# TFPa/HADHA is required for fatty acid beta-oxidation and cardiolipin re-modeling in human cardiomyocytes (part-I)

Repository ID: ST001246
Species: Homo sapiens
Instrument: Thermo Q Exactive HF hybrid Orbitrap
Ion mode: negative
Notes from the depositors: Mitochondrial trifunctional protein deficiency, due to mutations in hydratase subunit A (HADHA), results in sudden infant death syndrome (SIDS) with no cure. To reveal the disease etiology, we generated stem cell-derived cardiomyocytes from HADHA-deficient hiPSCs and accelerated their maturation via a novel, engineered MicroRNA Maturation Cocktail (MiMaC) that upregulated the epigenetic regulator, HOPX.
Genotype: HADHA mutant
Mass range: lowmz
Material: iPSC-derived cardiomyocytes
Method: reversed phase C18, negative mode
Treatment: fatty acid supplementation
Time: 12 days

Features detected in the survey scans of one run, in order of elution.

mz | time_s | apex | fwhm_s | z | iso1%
141.052 | 664 | 7.3e5 | 7 | - | -
143.990 | 664 | 5.3e5 | 8 | - | -
116.971 | 664 | 4.9e5 | 25 | - | -
129.975 | 664 | 4.4e5 | 71 | - | -
121.943 | 664 | 3.9e5 | 7 | - | -
144.027 | 664 | 2.7e5 | 8 | - | -
102.956 | 664 | 2.4e5 | 8 | - | -
157.970 | 664 | 2.3e5 | 5 | - | -
118.968 | 664 | 2.1e5 | 8 | - | -
157.011 | 664 | 2.1e5 | 4 | - | -
407.283 | 664 | 1.8e5 | 6 | - | -
373.011 | 664 | 1.7e5 | 5 | - | -
154.995 | 664 | 1.7e5 | 2 | - | -
305.023 | 664 | 1.6e5 | 7 | - | -
159.985 | 664 | 1.5e5 | 5 | - | -
923.771 | 664 | 1.4e5 | 5 | - | -
186.039 | 664 | 1.4e5 | 5 | - | -
407.192 | 664 | 1.4e5 | 3 | - | -
921.770 | 664 | 2.8e5 | 4 | - | -
330.964 | 664 | 2.4e5 | 8 | - | -
351.252 | 664 | 2.1e5 | 6 | - | -
337.236 | 664 | 2.0e5 | 6 | - | -
323.220 | 664 | 1.9e5 | 5 | - | -
391.198 | 664 | 1.6e5 | 6 | - | -
453.234 | 664 | 1.6e5 | 3 | - | -
212.093 | 665 | 2.3e5 | 21 | - | -
273.979 | 665 | 1.9e5 | 4 | - | -
248.960 | 665 | 1.8e5 | 5 | - | -
231.052 | 665 | 1.5e5 | 6 | - | -
172.957 | 665 | 1.4e5 | 5 | - | -
212.016 | 666 | 7.8e5 | 6 | - | -
922.774 | 666 | 1.7e5 | 4 | - | -
895.754 | 666 | 1.6e5 | 3 | - | -
379.197 | 666 | 2.4e5 | 2 | - | -
174.954 | 666 | 2.2e5 | 10 | - | -
159.066 | 666 | 2.1e5 | 10 | - | -
134.035 | 666 | 2.1e5 | 17 | - | -
333.155 | 666 | 2.0e5 | 7 | - | -
212.924 | 666 | 1.7e5 | 3 | - | -
947.785 | 666 | 2.1e5 | 6 | 1 | 48
294.179 | 666 | 2.0e5 | 4 | - | -
199.170 | 666 | 1.8e5 | 6 | - | -
317.161 | 666 | 1.7e5 | 23 | - | -
391.429 | 666 | 1.5e5 | 10 | - | -
114.935 | 668 | 1.8e5 | 3 | - | -
212.134 | 668 | 5.7e5 | 6 | - | -
389.291 | 669 | 1.6e5 | 28 | - | -
212.056 | 669 | 2.1e5 | 10 | - | -
114.935 | 669 | 1.4e5 | 2 | - | -
119.946 | 670 | 8.5e5 | 4 | - | -
212.020 | 670 | 7.9e5 | 3 | - | -
215.899 | 670 | 1.5e5 | 6 | - | -
140.985 | 671 | 1.6e5 | 11 | - | -
129.055 | 671 | 1.5e5 | 3 | - | -
114.935 | 671 | 1.4e5 | 2 | - | -
211.229 | 672 | 2.1e5 | 2 | - | -
212.055 | 672 | 1.6e5 | 4 | - | -
973.801 | 673 | 1.8e5 | 6 | 1 | 73
391.258 | 673 | 1.9e5 | 3 | - | -
198.059 | 673 | 2.0e5 | 6 | - | -
211.226 | 673 | 1.7e5 | 2 | - | -
208.350 | 673 | 1.4e5 | 13 | - | -
141.052 | 675 | 4.2e5 | 4 | - | -
159.985 | 675 | 1.6e5 | 2 | - | -
933.727 | 675 | 3.4e5 | 5 | - | -
891.680 | 675 | 1.9e5 | 7 | - | -
1001.809 | 675 | 1.6e5 | 11 | - | -
134.046 | 676 | 2.9e5 | 9 | - | -
121.943 | 676 | 2.4e5 | 9 | - | -
403.307 | 676 | 1.7e5 | 10 | - | -
101.932 | 676 | 9.2e5 | 9 | - | -
159.975 | 677 | 1.0e6 | 13 | - | -
243.953 | 677 | 8.0e5 | 5 | - | -
223.020 | 677 | 4.5e5 | 51 | - | -
820.643 | 677 | 1.9e5 | 5 | 1 | 61
116.927 | 678 | 8.6e5 | 17 | - | -
139.006 | 678 | 7.3e5 | 39 | - | -
116.971 | 678 | 5.7e5 | 53 | - | -
185.911 | 678 | 1.7e5 | 4 | - | -
305.023 | 678 | 1.4e5 | 2 | - | -
934.729 | 678 | 2.4e5 | 7 | 1 | 51
211.226 | 678 | 1.5e5 | 3 | - | -
394.263 | 679 | 4.4e5 | 17 | 1 | 25
481.331 | 679 | 1.8e5 | 3 | - | -
919.711 | 679 | 1.4e5 | 6 | 1 | 75
212.056 | 680 | 2.6e5 | 23 | - | -
160.973 | 680 | 3.5e5 | 18 | - | -
208.353 | 680 | 1.4e5 | 14 | - | -
133.051 | 680 | 1.4e5 | 2 | - | -
156.980 | 681 | 5.3e5 | 21 | - | -
159.978 | 681 | 3.6e5 | 19 | - | -
212.097 | 681 | 1.5e5 | 11 | - | -
160.979 | 681 | 1.4e5 | 8 | - | -
101.932 | 681 | 9.5e5 | 2 | - | -
102.931 | 682 | 2.8e5 | 18 | - | -
116.920 | 682 | 2.6e5 | 12 | - | -
159.975 | 682 | 1.2e6 | 10 | - | -
112.984 | 683 | 1.2e6 | 3 | - | -
211.230 | 683 | 1.7e5 | 5 | - | -
220.020 | 683 | 1.9e5 | 10 | - | -
1001.807 | 684 | 1.8e5 | 8 | - | -
216.934 | 684 | 1.5e5 | 5 | - | -
212.134 | 685 | 5.3e5 | 4 | - | -
157.970 | 685 | 1.9e5 | 8 | - | -
493.360 | 685 | 1.8e5 | 17 | - | -
391.259 | 685 | 1.6e5 | 7 | - | -
185.911 | 685 | 1.5e5 | 5 | - | -
134.046 | 686 | 2.7e5 | 10 | - | -
141.052 | 687 | 3.9e5 | 11 | - | -
157.051 | 687 | 2.0e5 | 2 | - | -
144.027 | 687 | 2.0e5 | 6 | - | -
117.008 | 687 | 1.4e5 | 5 | - | -
209.004 | 688 | 4.0e5 | 105 | - | -
620.465 | 688 | 1.8e5 | 2 | - | -
473.282 | 688 | 1.4e5 | 16 | - | -
156.990 | 689 | 1.8e5 | 2 | - | -
134.046 | 689 | 2.7e5 | 4 | - | -
114.935 | 689 | 2.2e5 | 14 | - | -
208.350 | 689 | 1.5e5 | 13 | - | -
158.938 | 690 | 2.2e5 | 3 | - | -
215.896 | 690 | 1.6e5 | 20 | - | -
121.943 | 691 | 2.2e5 | 8 | - | -
212.926 | 691 | 1.9e5 | 5 | - | -
211.229 | 691 | 1.8e5 | 4 | - | -
331.267 | 691 | 5.6e5 | 144 | 1 | 21
311.296 | 691 | 1.6e5 | 4 | - | -
212.090 | 692 | 4.0e5 | 48 | - | -
256.959 | 692 | 1.7e5 | 7 | - | -
333.155 | 693 | 3.3e5 | 8 | - | -
186.039 | 693 | 3.0e5 | 6 | - | -
317.160 | 693 | 2.5e5 | 8 | - | -
391.198 | 693 | 2.4e5 | 8 | - | -
469.266 | 693 | 2.3e5 | 2 | - | -
363.203 | 693 | 2.0e5 | 8 | - | -
248.960 | 693 | 1.9e5 | 8 | - | -
412.967 | 693 | 1.7e5 | 6 | - | -
391.145 | 693 | 1.6e5 | 10 | - | -
187.097 | 693 | 1.6e5 | 2 | - | -
449.240 | 693 | 1.6e5 | 3 | - | -
587.508 | 693 | 1.6e5 | 4 | - | -
426.982 | 693 | 1.5e5 | 4 | - | -
615.540 | 693 | 1.5e5 | 5 | - | -
345.156 | 693 | 1.5e5 | 4 | - | -
212.134 | 693 | 6.1e5 | 2 | - | -
120.055 | 693 | 3.3e5 | 63 | - | -
259.119 | 693 | 2.1e5 | 9 | - | -
142.040 | 693 | 1.6e5 | 19 | - | -
215.896 | 693 | 1.4e5 | 8 | - | -
269.088 | 694 | 8.6e5 | 7 | - | -
141.052 | 694 | 5.6e5 | 2 | - | -
255.073 | 694 | 4.0e5 | 7 | - | -
132.019 | 694 | 3.3e5 | 17 | - | -
330.964 | 694 | 2.9e5 | 8 | - | -
341.128 | 694 | 2.1e5 | 9 | - | -
373.011 | 694 | 2.0e5 | 8 | - | -
128.034 | 694 | 1.7e5 | 4 | - | -
334.951 | 694 | 1.6e5 | 9 | - | -
391.426 | 694 | 1.4e5 | 10 | - | -
316.104 | 694 | 5.9e5 | 16 | 1 | 10
141.000 | 694 | 5.7e5 | 162 | - | -
128.003 | 694 | 2.8e5 | 14 | - | -
231.052 | 694 | 2.0e5 | 6 | - | -
316.984 | 694 | 1.7e5 | 4 | - | -
252.947 | 694 | 1.6e5 | 6 | - | -
347.171 | 694 | 1.5e5 | 6 | - | -
263.013 | 694 | 1.4e5 | 6 | - | -
180.972 | 694 | 1.4e5 | 6 | - | -
266.963 | 695 | 1.4e5 | 5 | - | -
141.052 | 695 | 6.2e5 | 8 | - | -
363.258 | 695 | 2.9e5 | 11 | - | -
102.956 | 695 | 2.8e5 | 35 | - | -
291.044 | 695 | 2.2e5 | 9 | - | -
140.985 | 695 | 2.0e5 | 11 | - | -
274.181 | 695 | 1.7e5 | 7 | - | -
141.022 | 695 | 1.4e5 | 13 | - | -
212.086 | 696 | 9.1e5 | 92 | - | -
146.024 | 696 | 1.5e5 | 4 | - | -
194.988 | 696 | 3.7e5 | 97 | - | -
156.990 | 696 | 2.3e5 | 12 | - | -
277.028 | 696 | 2.1e5 | 23 | - | -
305.160 | 696 | 1.8e5 | 6 | - | -
185.081 | 696 | 1.7e5 | 8 | - | -
141.046 | 696 | 1.5e5 | 10 | - | -
166.032 | 696 | 6.0e5 | 7 | - | -
379.269 | 696 | 5.3e5 | 8 | 1 | 39
212.059 | 696 | 4.1e5 | 58 | - | -
241.108 | 696 | 2.5e5 | 7 | - | -
212.093 | 696 | 2.5e5 | 17 | - | -
185.046 | 696 | 2.3e5 | 6 | - | -
337.311 | 696 | 2.2e5 | 5 | - | -
209.067 | 696 | 2.0e5 | 6 | - | -
232.045 | 696 | 1.9e5 | 5 | - | -
321.155 | 696 | 1.8e5 | 7 | - | -
395.192 | 696 | 1.7e5 | 6 | - | -
172.957 | 696 | 1.7e5 | 7 | - | -
299.150 | 696 | 1.5e5 | 4 | - | -
344.979 | 697 | 5.2e5 | 8 | - | -
291.007 | 697 | 5.1e5 | 10 | - | -
358.995 | 697 | 4.9e5 | 6 | - | -
379.198 | 697 | 3.2e5 | 6 | - | -
